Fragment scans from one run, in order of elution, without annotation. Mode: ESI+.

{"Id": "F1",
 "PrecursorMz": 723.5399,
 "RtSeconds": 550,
 "mz": [115.0707,117.0875,157.1179,175.1294,233.1728,291.2159,337.1027,425.3076,542.4343,721.3763],
 "intensity": [38.0,60.5,40.5,100.0,85.7,40.8,37.1,33.9,72.9,69.9]}

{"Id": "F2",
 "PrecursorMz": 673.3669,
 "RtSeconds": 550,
 "mz": [149.0574,279.1215,280.1292,351.1361,379.2128,407.1998,408.2022,543.2316,617.3087,673.3658],
 "intensity": [11.1,12.3,6.6,5.5,5.8,42.1,6.3,6.9,10.5,100.0]}

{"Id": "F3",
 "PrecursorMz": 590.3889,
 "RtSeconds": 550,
 "mz": [183.0251,209.0039,211.0182,212.0224,237.0006,239.0145,255.0104,257.0262,258.0290,313.0915],
 "intensity": [9.8,10.6,10.7,5.0,9.5,10.5,7.3,100.0,9.9,5.4]}

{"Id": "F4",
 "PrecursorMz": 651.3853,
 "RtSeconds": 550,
 "mz": [206.9982,232.9796,260.9774,263.0676,278.9866,296.9974,335.0494,337.1035,338.1022,353.0648],
 "intensity": [7.0,4.7,5.1,8.3,53.3,9.6,18.2,100.0,25.0,7.9]}

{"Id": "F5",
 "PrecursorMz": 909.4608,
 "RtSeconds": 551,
 "mz": [337.1047,349.2317,593.3293,594.3374,595.3417,596.3466,597.3503,623.3309,907.5475,907.6932],
 "intensity": [7.2,5.2,13.8,6.5,100.0,23.1,10.3,5.4,8.9,7.9]}

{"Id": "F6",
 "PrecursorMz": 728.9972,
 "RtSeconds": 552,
 "mz": [175.1314,186.1203,215.1404,233.1738,447.2873,563.3718,679.4564,726.4690,727.4896,728.9983],
 "intensity": [28.9,33.7,31.4,32.2,23.6,32.6,23.2,40.6,29.9,100.0]}

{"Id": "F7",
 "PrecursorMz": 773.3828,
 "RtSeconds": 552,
 "mz": [124.0817,291.2121,337.1013,365.2322,431.1087,643.2413,717.3284,770.5455,771.4602,773.3770],
 "intensity": [10.8,10.2,18.6,12.5,11.3,10.2,14.5,14.2,20.5,100.0]}

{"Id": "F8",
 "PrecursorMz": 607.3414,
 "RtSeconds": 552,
 "mz": [129.0956,195.1204,241.2372,262.2568,278.0739,551.2798,552.2841,553.2603,605.3240,607.3442],
 "intensity": [7.3,6.4,6.7,9.0,6.8,20.4,11.6,11.6,31.8,100.0]}

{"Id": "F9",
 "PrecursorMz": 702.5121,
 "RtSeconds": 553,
 "mz": [175.1298,233.1707,365.1275,522.4523,540.4583,541.4666,542.4421,543.4311,687.4745,702.5075],
 "intensity": [24.4,15.8,15.4,16.2,100.0,55.6,58.6,15.6,17.1,41.9]}

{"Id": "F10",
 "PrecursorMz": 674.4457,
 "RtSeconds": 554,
 "mz": [251.1263,277.0663,305.0641,323.0740,333.1313,365.1314,379.1375,407.2021,408.2040,435.1946],
 "intensity": [18.8,25.7,100.0,98.7,20.1,20.8,63.1,58.1,22.6,30.8]}

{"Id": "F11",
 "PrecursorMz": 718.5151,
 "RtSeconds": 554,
 "mz": [117.0880,175.1275,197.1131,215.1416,233.1744,368.2695,556.4538,557.4528,701.4973,702.5079],
 "intensity": [18.2,13.4,13.6,11.9,20.5,9.5,100.0,18.6,23.3,9.7]}

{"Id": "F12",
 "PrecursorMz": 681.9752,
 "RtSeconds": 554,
 "mz": [175.1334,233.1726,261.1695,337.1014,338.1068,365.1347,366.1382,679.4020,680.4052],
 "intensity": [4.4,4.8,5.1,30.8,7.2,52.4,13.2,100.0,56.4]}

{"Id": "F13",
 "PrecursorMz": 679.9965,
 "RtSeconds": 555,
 "mz": [319.2105,337.1036,338.1117,365.1348,366.1416],
 "intensity": [4.6,31.8,7.1,100.0,15.1]}

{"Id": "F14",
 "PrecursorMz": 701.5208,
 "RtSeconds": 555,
 "mz": [175.1286,177.1035,233.1716,285.0886,540.4639,541.4642,542.4485,699.4510,699.4824,701.5150],
 "intensity": [13.7,17.2,18.1,16.1,100.0,34.3,21.9,13.9,20.5,16.7]}

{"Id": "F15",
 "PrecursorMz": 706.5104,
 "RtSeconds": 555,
 "mz": [337.1002,365.1350,366.1331,541.4591,542.4369,543.4418,687.4941,703.3806,703.5144,704.3862],
 "intensity": [15.2,100.0,18.1,14.0,39.7,14.8,12.6,28.8,11.2,10.8]}

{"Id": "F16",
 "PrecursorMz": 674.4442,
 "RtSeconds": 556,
 "mz": [277.0653,305.0627,306.0667,323.0750,333.1264,365.1327,379.1346,407.1993,435.2032,672.5034],
 "intensity": [30.5,100.0,17.5,83.1,15.0,14.7,61.4,22.6,16.8,18.8]}

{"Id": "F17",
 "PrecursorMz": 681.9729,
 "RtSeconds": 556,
 "mz": [271.0779,289.0955,327.2025,337.1020,338.1073,365.1329,366.1335,401.2110,679.4017,680.4071],
 "intensity": [7.0,8.4,7.0,22.8,12.8,44.2,16.7,14.8,100.0,51.5]}

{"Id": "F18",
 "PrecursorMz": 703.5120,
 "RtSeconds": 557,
 "mz": [117.0898,175.1293,195.1209,291.2116,365.1439,505.3336,540.4589,701.4333,701.5129,703.5209],
 "intensity": [17.3,16.7,17.9,27.7,18.9,18.7,100.0,31.7,36.3,30.4]}

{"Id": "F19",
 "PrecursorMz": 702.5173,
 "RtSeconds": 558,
 "mz": [338.1115,540.4609,541.4644,542.4600,563.3754,687.4851,699.4327,699.4796,700.5316,702.5128],
 "intensity": [6.7,100.0,22.3,8.8,6.9,6.6,11.5,11.0,6.8,36.0]}

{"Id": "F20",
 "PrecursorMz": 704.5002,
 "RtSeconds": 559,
 "mz": [175.1272,233.1717,337.1059,365.1310,540.4609,541.4673,542.4463,701.5340,702.5255,704.4998],
 "intensity": [16.1,14.1,10.9,38.6,100.0,18.7,22.3,13.8,21.9,17.0]}

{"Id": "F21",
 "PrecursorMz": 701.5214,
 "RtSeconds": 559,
 "mz": [117.0889,133.0816,175.1287,233.1707,291.2150,337.1019,429.2790,540.4599,541.4774,699.4540],
 "intensity": [24.3,13.5,16.8,17.6,14.4,14.1,11.4,100.0,30.8,32.8]}

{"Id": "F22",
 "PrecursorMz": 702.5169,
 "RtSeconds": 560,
 "mz": [175.1350,377.3236,505.3386,522.4443,540.4593,541.4617,542.4508,699.4466,700.4625,702.5259],
 "intensity": [15.7,18.7,17.0,16.8,100.0,44.4,24.6,17.8,13.3,27.4]}

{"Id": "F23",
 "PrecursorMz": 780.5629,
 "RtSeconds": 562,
 "mz": [157.1184,175.1251,184.0700,309.2769,337.1024,777.4001,777.5010,778.3998,778.5598,780.5604],
 "intensity": [9.9,12.6,11.1,34.1,13.3,21.4,11.0,13.5,11.7,100.0]}

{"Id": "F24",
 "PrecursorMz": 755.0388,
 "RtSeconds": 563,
 "mz": [115.0699,117.0877,157.1213,175.1287,233.1721,291.2146,367.2693,505.3336,560.5056,755.0353],
 "intensity": [27.0,48.5,31.6,78.3,100.0,28.8,25.7,26.4,30.1,28.4]}

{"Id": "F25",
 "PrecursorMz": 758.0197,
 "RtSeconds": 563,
 "mz": [215.1447,233.1726,291.2145,560.5031,563.3815,621.4207,722.5532,755.5586,756.0351,758.0212],
 "intensity": [27.5,22.3,37.4,65.3,20.0,25.4,45.1,43.9,19.0,100.0]}

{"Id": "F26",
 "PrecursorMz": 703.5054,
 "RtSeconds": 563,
 "mz": [142.9364,175.1311,291.1975,377.3267,423.1296,425.1364,540.4556,701.4463,701.5089,703.4967],
 "intensity": [19.9,16.4,16.8,15.7,15.7,25.9,23.4,31.9,18.5,100.0]}

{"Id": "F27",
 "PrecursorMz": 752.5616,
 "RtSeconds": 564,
 "mz": [115.0710,117.0880,157.1188,175.1299,186.1220,233.1722,244.1613,291.2148,407.3000,425.3066],
 "intensity": [28.1,80.9,31.1,100.0,29.4,73.9,26.6,39.1,22.6,28.8]}

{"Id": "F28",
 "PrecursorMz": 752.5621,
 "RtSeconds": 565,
 "mz": [115.0721,117.0859,157.1044,175.1295,186.1210,233.1722,273.1837,291.2144,349.2538,389.2474],
 "intensity": [30.5,37.5,27.1,100.0,56.5,95.3,26.9,42.1,25.6,39.9]}

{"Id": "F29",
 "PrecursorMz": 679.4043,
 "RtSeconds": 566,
 "mz": [128.0819,321.0558,337.0993,365.1334,366.1369,367.1294,623.3392,676.4434,677.3872,679.4077],
 "intensity": [8.5,9.1,24.6,91.2,10.6,10.9,26.8,15.8,25.3,100.0]}

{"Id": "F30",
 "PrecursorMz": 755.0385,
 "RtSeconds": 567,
 "mz": [115.0715,117.0873,175.1298,186.1215,215.1427,233.1729,291.2143,389.2515,447.2929,755.0358],
 "intensity": [28.8,86.6,80.5,38.2,33.7,100.0,48.9,32.2,26.5,31.2]}

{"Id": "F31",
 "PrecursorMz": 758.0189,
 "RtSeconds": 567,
 "mz": [117.0866,175.1309,186.1199,233.1694,389.2492,447.2949,560.5014,621.4221,755.5411,758.0194],
 "intensity": [25.1,26.9,29.3,26.5,38.2,29.9,21.8,28.3,34.5,100.0]}

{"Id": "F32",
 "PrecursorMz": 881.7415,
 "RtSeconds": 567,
 "mz": [149.1309,265.2489,309.2746,321.2370,441.3694,442.3726,443.3686],
 "intensity": [5.3,4.1,6.8,10.8,100.0,33.2,7.9]}

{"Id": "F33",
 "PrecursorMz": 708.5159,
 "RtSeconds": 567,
 "mz": [143.1053,163.0786,213.1432,349.2511,365.1359,705.3781,706.1503,706.3824,706.4617,706.8107],
 "intensity": [4.9,4.5,5.5,4.1,16.4,100.0,4.1,56.5,10.7,4.1]}

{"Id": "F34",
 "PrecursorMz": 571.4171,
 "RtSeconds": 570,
 "mz": [105.0632,111.0706,137.0929,146.0724,163.0680,312.3073,365.1297,387.2365,569.3723,571.4193],
 "intensity": [4.4,4.8,4.0,3.9,3.8,4.4,3.8,5.0,4.0,100.0]}

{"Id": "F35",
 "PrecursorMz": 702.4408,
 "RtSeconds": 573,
 "mz": [223.0208,249.0009,251.0172,267.0108,295.0054,296.0085,313.0164,314.0201,369.0811,425.1425],
 "intensity": [15.9,25.1,5.9,13.9,100.0,13.3,81.2,10.6,29.9,9.3]}

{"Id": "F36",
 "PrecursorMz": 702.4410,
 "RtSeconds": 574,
 "mz": [223.0194,248.9980,267.0117,295.0067,296.0148,313.0177,369.0780,370.0812,425.1397,702.4401],
 "intensity": [12.4,17.2,10.9,100.0,11.9,72.8,30.0,6.8,14.8,8.8]}

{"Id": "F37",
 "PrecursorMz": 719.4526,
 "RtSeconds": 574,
 "mz": [236.9987,239.0155,283.0081,301.0225,311.0774,321.0574,323.1471,339.0658,367.1381,423.1974],
 "intensity": [36.5,45.8,36.1,33.0,32.9,38.2,57.1,46.3,52.7,100.0]}

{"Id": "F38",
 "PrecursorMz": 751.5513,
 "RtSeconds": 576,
 "mz": [115.0771,185.1131,239.1564,337.1031,365.1288,447.3019,575.3029,749.4884,749.5460,751.5493],
 "intensity": [32.4,43.7,32.9,48.2,49.6,37.6,38.8,100.0,44.4,88.0]}

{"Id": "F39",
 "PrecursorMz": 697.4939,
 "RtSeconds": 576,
 "mz": [133.0858,227.1271,315.2804,357.0861,397.2140,415.2330,621.3276,694.3748,695.3970,695.4913],
 "intensity": [5.7,10.9,6.9,5.6,5.9,6.9,6.6,9.4,100.0,6.2]}

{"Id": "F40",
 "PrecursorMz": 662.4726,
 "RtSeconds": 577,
 "mz": [211.0889,230.1272,313.2690,369.2241,387.2420,483.3640,659.5106,660.4860,660.5171,662.4770],
 "intensity": [18.2,11.8,20.7,11.4,11.0,12.4,14.1,11.4,16.1,100.0]}

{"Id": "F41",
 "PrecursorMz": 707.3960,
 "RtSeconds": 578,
 "mz": [297.0218,315.0300,316.0375,333.0397,365.1330,577.2596,651.3329,652.3364,653.3445,707.3966],
 "intensity": [12.1,10.6,3.9,4.9,4.1,7.5,16.3,4.2,5.5,100.0]}

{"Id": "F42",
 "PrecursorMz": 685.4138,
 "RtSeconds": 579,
 "mz": [223.0204,225.0380,248.9994,267.0149,295.0062,297.0221,298.0218,313.0172,315.0314,316.0373],
 "intensity": [29.2,14.4,20.8,9.4,33.3,100.0,9.0,15.5,40.9,12.7]}

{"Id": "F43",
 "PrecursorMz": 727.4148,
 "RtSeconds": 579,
 "mz": [227.1212,337.1038,669.3287,671.3496,723.3975,724.3902,725.4198,725.4951,725.5954,727.4114],
 "intensity": [12.9,19.7,13.1,15.4,16.6,31.4,25.6,13.6,10.2,100.0]}

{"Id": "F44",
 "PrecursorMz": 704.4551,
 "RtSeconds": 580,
 "mz": [225.0364,249.0011,295.0053,297.0222,298.0250,313.0175,315.0315,316.0341,371.0952,427.1568],
 "intensity": [15.6,9.8,20.4,82.6,9.8,18.6,100.0,12.4,21.2,13.7]}

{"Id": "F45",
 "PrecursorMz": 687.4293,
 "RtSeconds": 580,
 "mz": [179.0273,207.0237,225.0357,229.0305,269.0271,295.0045,297.0210,298.0231,315.0326,333.0430],
 "intensity": [10.2,9.6,9.5,7.0,14.2,10.8,100.0,12.2,66.0,7.4]}

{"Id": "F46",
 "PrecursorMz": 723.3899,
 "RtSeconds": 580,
 "mz": [283.2607,333.0401,337.1025,555.1988,611.2677,667.3228,668.3363,721.4096,721.4866,723.3922],
 "intensity": [3.2,3.4,3.4,3.1,4.0,18.8,5.1,6.8,2.5,100.0]}

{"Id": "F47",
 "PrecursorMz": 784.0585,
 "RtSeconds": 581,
 "mz": [117.0870,175.1287,186.1200,233.1725,244.1629,291.2133,389.2485,447.2934,505.3356,781.5774],
 "intensity": [95.4,89.9,65.2,100.0,47.4,53.1,50.2,41.6,49.7,43.9]}

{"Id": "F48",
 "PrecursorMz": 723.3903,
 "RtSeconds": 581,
 "mz": [283.2617,333.0325,337.1033,424.2095,611.2628,612.2654,667.3307,668.3318,721.4093,723.3910],
 "intensity": [1.4,2.7,1.5,1.5,3.6,3.0,12.5,4.9,3.2,100.0]}

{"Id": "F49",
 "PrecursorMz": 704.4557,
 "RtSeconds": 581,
 "mz": [225.0354,267.0122,295.0077,297.0215,298.0252,313.0154,315.0319,316.0364,371.0957,427.1569],
 "intensity": [13.7,12.2,19.3,85.8,9.7,13.1,100.0,13.1,25.1,16.7]}

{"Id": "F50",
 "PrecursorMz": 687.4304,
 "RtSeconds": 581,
 "mz": [225.0350,227.1238,248.9989,251.0175,279.0121,295.0068,297.0219,298.0187,315.0326,323.0714],
 "intensity": [20.1,9.6,10.4,14.1,11.8,10.7,100.0,8.6,60.9,8.5]}

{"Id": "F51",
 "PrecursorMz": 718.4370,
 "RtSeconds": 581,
 "mz": [239.0870,267.0844,295.1515,311.0746,323.1485,367.1362,397.2175,423.1979,424.2043,497.2727],
 "intensity": [26.2,19.9,21.8,20.4,50.4,26.2,22.0,100.0,16.3,21.5]}

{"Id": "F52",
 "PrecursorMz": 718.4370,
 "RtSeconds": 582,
 "mz": [239.0175,311.0019,311.0753,323.1467,325.2007,367.1344,397.2209,423.1970,497.2729,525.2684],
 "intensity": [24.3,25.2,21.9,44.3,25.7,30.9,23.4,100.0,35.7,25.6]}

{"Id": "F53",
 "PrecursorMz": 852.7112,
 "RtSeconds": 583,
 "mz": [227.2295,277.2194,283.2620,463.4253,465.3401,465.3742,466.3553,483.3838,484.3756,505.3520],
 "intensity": [11.4,11.0,100.0,11.8,14.6,22.6,11.3,35.0,25.5,15.1]}

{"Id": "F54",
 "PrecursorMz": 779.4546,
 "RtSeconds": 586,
 "mz": [115.0727,117.0880,157.1201,175.1305,233.1718,291.2159,447.2901,505.3339,621.4200,779.4580],
 "intensity": [31.8,38.4,14.6,32.1,34.5,18.7,11.2,10.0,12.0,100.0]}

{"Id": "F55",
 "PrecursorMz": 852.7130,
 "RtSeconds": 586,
 "mz": [117.0887,127.1452,133.0851,148.1194,204.1407,283.2613,284.2635,309.2714,807.9879,852.7011],
 "intensity": [5.1,6.7,6.5,5.4,5.3,100.0,18.2,18.6,9.9,25.4]}

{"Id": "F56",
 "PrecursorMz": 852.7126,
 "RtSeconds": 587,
 "mz": [175.1299,179.1392,199.1265,271.2576,283.2590,284.2647,337.0986,807.9937,849.4733,852.7177],
 "intensity": [8.9,8.4,9.6,9.5,100.0,16.2,7.9,12.5,7.5,15.5]}

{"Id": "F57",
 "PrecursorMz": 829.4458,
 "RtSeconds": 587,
 "mz": [157.1261,233.1148,309.2778,365.1334,515.3588,717.4557,826.5982,827.5285,827.6154,829.4454],
 "intensity": [12.7,14.9,26.7,28.7,23.1,11.5,17.5,19.0,29.9,100.0]}

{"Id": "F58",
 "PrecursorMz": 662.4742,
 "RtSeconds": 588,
 "mz": [319.1868,337.1134,369.2652,379.2571,576.4384,599.4227,624.4916,659.4529,659.5184,662.4725],
 "intensity": [21.6,13.8,9.3,11.9,12.5,11.2,10.3,15.6,10.4,100.0]}

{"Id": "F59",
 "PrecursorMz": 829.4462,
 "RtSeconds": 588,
 "mz": [309.2762,310.2763,365.1389,413.2686,483.3792,489.3586,827.4922,827.5631,827.6071,829.4464],
 "intensity": [26.7,10.6,10.3,10.8,17.1,9.6,10.2,19.4,18.7,100.0]}

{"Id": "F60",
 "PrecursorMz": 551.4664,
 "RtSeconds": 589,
 "mz": [93.0656,157.1160,168.1432,189.1622,249.2214,260.2113,277.2153,298.3479,477.3550,549.4773],
 "intensity": [56.7,45.7,32.0,47.8,45.1,31.4,100.0,31.7,40.3,55.5]}

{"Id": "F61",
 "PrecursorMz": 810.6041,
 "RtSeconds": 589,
 "mz": [117.0872,137.1037,157.1186,175.1315,233.1724,283.2614,556.4037,808.6105,808.6892,810.6022],
 "intensity": [57.7,26.0,34.5,68.7,40.5,77.5,23.9,29.4,100.0,29.1]}

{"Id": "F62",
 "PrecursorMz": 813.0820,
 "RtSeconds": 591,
 "mz": [157.1190,175.1307,186.1231,215.1433,233.1747,291.2188,447.2928,505.3320,563.3705,813.0829],
 "intensity": [51.0,100.0,38.0,39.7,42.3,37.4,46.6,41.3,33.5,41.1]}

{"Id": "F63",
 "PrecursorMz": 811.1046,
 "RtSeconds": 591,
 "mz": [101.0923,117.0857,157.1199,175.1299,233.1708,273.1848,283.2566,563.3697,679.4601,808.6852],
 "intensity": [37.5,69.2,60.3,79.2,100.0,34.4,58.2,35.4,34.3,82.1]}

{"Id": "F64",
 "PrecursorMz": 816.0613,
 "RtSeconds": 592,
 "mz": [157.1186,186.1201,273.1820,389.2505,447.2983,505.3361,679.4532,813.5774,814.0851,816.0621],
 "intensity": [24.3,41.6,26.9,27.0,30.1,27.2,26.2,46.8,22.6,100.0]}

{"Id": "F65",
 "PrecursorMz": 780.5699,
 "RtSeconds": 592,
 "mz": [117.0872,157.1159,175.1308,195.1448,233.1723,338.1130,365.1346,380.3190,409.2627,505.3280],
 "intensity": [91.7,34.7,100.0,34.4,43.6,27.6,56.2,27.8,39.4,31.7]}

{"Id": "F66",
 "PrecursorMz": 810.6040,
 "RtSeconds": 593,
 "mz": [117.0864,157.1182,175.1294,215.1408,233.1722,291.2176,447.2968,563.3716,808.6867,810.6074],
 "intensity": [64.4,41.0,100.0,36.1,77.1,37.3,36.7,31.3,40.8,39.6]}

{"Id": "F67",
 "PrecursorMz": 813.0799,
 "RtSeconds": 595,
 "mz": [117.0866,157.1194,175.1288,186.1208,215.1445,233.1715,244.1623,273.1853,291.2129,813.0763],
 "intensity": [75.4,44.8,100.0,80.3,44.3,93.0,68.1,56.1,46.2,51.1]}

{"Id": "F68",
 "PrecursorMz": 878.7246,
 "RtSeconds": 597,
 "mz": [159.0944,175.1324,291.2212,309.2758,310.2787,353.2943,365.1279,533.3778,534.3953,875.6342],
 "intensity": [7.6,8.1,8.9,100.0,30.4,8.2,7.7,30.6,15.9,10.6]}

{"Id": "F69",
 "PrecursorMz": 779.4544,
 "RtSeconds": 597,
 "mz": [117.0880,175.1275,233.1685,447.2921,505.3291,563.3761,705.3846,723.3965,776.5999,779.4553],
 "intensity": [5.1,4.2,6.3,6.9,5.1,6.2,4.5,4.4,4.3,100.0]}

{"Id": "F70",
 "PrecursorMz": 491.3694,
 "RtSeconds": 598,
 "mz": [109.0987,121.0972,143.1074,180.1074,235.1283,337.0900,488.3182,489.3037,489.3473,491.3675],
 "intensity": [6.1,9.9,6.9,6.5,20.8,6.7,7.2,7.5,11.7,100.0]}

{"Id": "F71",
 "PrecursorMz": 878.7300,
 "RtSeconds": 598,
 "mz": [117.0887,133.0800,177.1125,309.2751,310.2781,365.1266,447.2825,533.3745,534.3806,878.7300],
 "intensity": [10.7,11.1,8.1,100.0,17.4,7.4,7.7,22.5,11.7,30.3]}

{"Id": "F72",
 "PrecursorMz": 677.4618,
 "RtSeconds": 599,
 "mz": [337.1028,338.1064,365.1338,366.1365,505.3487,512.4719,643.3571,674.5115,675.4846,677.4582],
 "intensity": [39.9,7.8,100.0,17.7,5.9,5.0,4.4,5.6,6.6,47.7]}

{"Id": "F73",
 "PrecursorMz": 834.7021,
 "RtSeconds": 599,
 "mz": [309.2747,310.2812,337.1011,369.0122,425.0815,435.1287,533.3859,537.2632,831.6761,834.6967],
 "intensity": [100.0,29.3,11.2,14.2,14.2,9.7,21.4,10.9,11.2,25.6]}

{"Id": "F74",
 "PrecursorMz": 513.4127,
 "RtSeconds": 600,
 "mz": [121.0979,137.0551,147.1095,208.0624,255.2268,304.2712,337.1027,471.3030,511.3944,513.4111],
 "intensity": [10.4,9.4,9.2,8.1,7.8,8.5,9.3,9.0,13.1,100.0]}

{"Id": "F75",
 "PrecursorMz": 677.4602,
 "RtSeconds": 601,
 "mz": [199.1650,283.2580,337.1018,365.1327,366.1409,421.2208,489.3615,675.4474,675.4991,677.4634],
 "intensity": [5.4,6.6,57.7,100.0,14.2,5.4,5.3,11.6,9.8,38.1]}

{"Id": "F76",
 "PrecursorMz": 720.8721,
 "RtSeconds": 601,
 "mz": [117.0860,157.1207,175.1298,186.1178,233.1735,283.2591,291.2146,309.2249,389.2495,717.4974],
 "intensity": [57.2,32.3,89.9,30.0,100.0,62.2,26.9,22.5,22.8,25.7]}

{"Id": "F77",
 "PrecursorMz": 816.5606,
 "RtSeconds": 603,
 "mz": [175.1288,233.1719,389.2465,813.5945,813.6437,814.0884,814.5494,814.6468,815.0501,816.5613],
 "intensity": [42.8,51.5,48.3,40.8,94.7,42.4,51.6,100.0,59.1,57.4]}

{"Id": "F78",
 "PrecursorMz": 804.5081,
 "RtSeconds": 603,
 "mz": [269.0243,283.2604,313.0093,341.0124,342.0164,359.0224,365.1328,415.0844,471.1485,527.2136],
 "intensity": [21.6,77.1,17.1,100.0,18.1,52.2,18.1,28.9,31.2,19.1]}

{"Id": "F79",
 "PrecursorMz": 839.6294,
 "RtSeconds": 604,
 "mz": [115.0704,183.2034,233.1713,271.2063,505.3384,835.4811,836.4897,836.6006,837.4584,837.5511],
 "intensity": [6.4,4.8,6.4,5.5,7.6,7.1,9.3,5.8,100.0,7.4]}

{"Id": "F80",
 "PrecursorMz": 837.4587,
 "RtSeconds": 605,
 "mz": [117.0864,175.1273,233.1773,309.2766,310.2784,311.2908,538.2695,781.4088,835.4902,837.4622],
 "intensity": [12.3,5.5,4.9,19.4,7.5,4.8,5.0,6.1,15.6,100.0]}

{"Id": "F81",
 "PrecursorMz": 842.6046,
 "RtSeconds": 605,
 "mz": [117.0864,175.1299,233.1729,291.2140,838.4553,839.4603,839.6606,840.6104,840.6587,842.5925],
 "intensity": [80.0,100.0,85.0,53.5,65.9,41.3,47.2,42.7,55.9,63.3]}

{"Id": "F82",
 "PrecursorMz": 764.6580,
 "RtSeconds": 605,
 "mz": [243.2068,260.2330,283.2597,284.2600,337.1040,424.3750,762.5383,764.6692],
 "intensity": [5.1,5.5,100.0,13.8,13.1,4.2,6.8,12.5]}

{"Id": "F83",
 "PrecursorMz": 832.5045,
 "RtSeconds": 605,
 "mz": [309.2770,310.2789,335.1458,435.1988,537.2673,538.2800,639.3285,640.3454,829.5831,829.6316],
 "intensity": [91.1,17.2,31.1,30.3,100.0,30.2,75.0,32.8,19.3,25.9]}

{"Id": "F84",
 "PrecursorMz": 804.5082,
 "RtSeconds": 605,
 "mz": [269.0257,283.2595,341.0090,355.0252,365.1426,471.1472,490.3834,527.2086,800.5428,801.0352],
 "intensity": [18.5,100.0,51.1,39.7,19.3,26.0,19.4,26.5,28.5,24.5]}

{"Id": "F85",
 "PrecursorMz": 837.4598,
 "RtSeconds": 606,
 "mz": [117.0868,175.1282,233.1717,309.2795,310.2758,311.2916,781.3927,834.6992,835.4802,837.4611],
 "intensity": [17.1,16.0,20.5,29.1,6.8,7.7,7.1,7.0,26.8,100.0]}

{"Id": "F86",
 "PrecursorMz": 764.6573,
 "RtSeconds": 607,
 "mz": [133.0790,283.2604,284.2632,309.2387,337.1015,762.5928,764.6474],
 "intensity": [6.6,100.0,21.8,7.3,7.4,5.2,6.1]}

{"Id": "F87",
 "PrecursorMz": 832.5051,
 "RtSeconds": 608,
 "mz": [309.2760,351.0675,435.2023,481.2024,509.2705,537.2695,538.2679,639.3333,640.3450,830.6297],
 "intensity": [66.7,14.6,23.8,23.9,16.3,100.0,44.4,58.3,22.5,14.3]}

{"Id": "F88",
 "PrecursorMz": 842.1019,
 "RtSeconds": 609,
 "mz": [117.0875,157.1185,175.1295,186.1194,215.1418,233.1721,244.1635,838.4631,839.6392,842.1010],
 "intensity": [58.4,48.4,88.9,73.6,61.4,94.9,58.5,72.9,51.3,100.0]}

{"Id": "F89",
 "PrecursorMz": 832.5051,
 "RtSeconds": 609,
 "mz": [117.0867,157.1178,175.1291,291.2167,309.2778,423.0881,435.1925,537.2693,639.3371,829.6332],
 "intensity": [20.0,19.8,23.5,21.2,88.1,18.9,22.8,100.0,47.4,31.5]}

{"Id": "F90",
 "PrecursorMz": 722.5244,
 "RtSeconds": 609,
 "mz": [175.1283,186.1186,233.1709,283.2607,284.2638,389.2485,563.3793,621.4140,679.4581,720.6265],
 "intensity": [100.0,43.9,83.2,94.4,50.8,46.6,52.7,54.2,47.7,76.7]}

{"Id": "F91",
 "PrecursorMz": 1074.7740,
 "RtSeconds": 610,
 "mz": [117.0871,157.1182,175.1288,270.7064,291.2157,389.2550,1071.7766,1072.2882,1072.7974,1074.7629],
 "intensity": [32.0,35.5,25.7,28.6,30.2,20.6,25.0,47.3,45.8,100.0]}

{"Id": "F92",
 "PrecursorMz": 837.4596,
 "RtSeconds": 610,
 "mz": [115.0709,117.0866,157.1181,175.1295,233.1719,291.2168,309.2764,389.2483,407.2986,837.4598],
 "intensity": [21.1,71.4,42.2,67.5,100.0,26.8,46.0,23.3,20.8,78.8]}

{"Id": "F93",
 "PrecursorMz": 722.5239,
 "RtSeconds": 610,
 "mz": [99.0746,117.0874,175.1305,233.1717,283.2623,447.2914,505.3367,563.3712,679.4618,720.6326],
 "intensity": [39.2,47.1,86.3,57.3,100.0,59.7,45.4,58.2,45.3,69.6]}

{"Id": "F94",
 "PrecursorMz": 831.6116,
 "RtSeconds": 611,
 "mz": [117.0870,157.1204,166.1251,175.1297,233.1675,309.2757,425.3138,505.3388,639.3372,829.6346],
 "intensity": [77.7,33.4,37.5,77.1,60.0,95.3,61.1,38.4,82.9,100.0]}

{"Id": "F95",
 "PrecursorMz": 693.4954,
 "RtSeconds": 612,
 "mz": [185.1167,193.1557,211.0873,227.1924,407.2381,505.3884,511.4142,690.4991,691.5022,693.4980],
 "intensity": [11.6,10.9,9.7,9.1,9.4,9.1,9.1,16.8,46.9,100.0]}

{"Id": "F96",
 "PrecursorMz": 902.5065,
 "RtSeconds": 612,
 "mz": [137.0937,293.2085,845.4381,899.4850,899.6575,899.6832,899.7469,900.6748,900.7355,902.5020],
 "intensity": [13.6,17.8,10.8,10.0,20.0,27.7,11.8,9.3,10.3,100.0]}

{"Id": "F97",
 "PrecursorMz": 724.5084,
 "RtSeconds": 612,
 "mz": [117.0881,175.1308,186.1227,233.1715,283.2594,409.2700,447.2899,563.3801,679.4601,721.5126],
 "intensity": [100.0,94.4,60.6,78.3,77.6,54.4,51.2,53.4,52.7,61.9]}

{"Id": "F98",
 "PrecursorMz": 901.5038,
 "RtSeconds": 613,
 "mz": [283.2679,284.2631,845.4406,897.6810,898.6447,898.7422,899.5888,899.6526,899.7241,901.4993],
 "intensity": [4.2,5.0,4.1,7.1,6.3,4.7,5.3,5.6,3.9,100.0]}

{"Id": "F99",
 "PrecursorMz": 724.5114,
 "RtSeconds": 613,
 "mz": [117.0873,175.1279,186.1186,233.1714,273.1820,283.2588,447.2914,496.3293,621.4147,680.4626],
 "intensity": [100.0,68.4,42.1,64.5,44.1,52.4,64.6,43.2,58.8,54.2]}

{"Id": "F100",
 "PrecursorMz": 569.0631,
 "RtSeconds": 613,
 "mz": [125.0946,153.0896,183.0997,195.1002,277.1751,295.1882,309.2797,505.3412,563.3784,567.4481],
 "intensity": [18.4,19.0,37.7,18.3,28.2,100.0,16.7,22.0,17.8,22.3]}

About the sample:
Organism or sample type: Homo sapiens
MS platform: maXis
Study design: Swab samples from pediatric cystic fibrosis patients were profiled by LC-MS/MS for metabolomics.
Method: maXis LC-MS/MS
Clinical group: pediatric cystic fibrosis
Title: Pediatric CF samples
Tags: Cystic fibrosis, pediatric
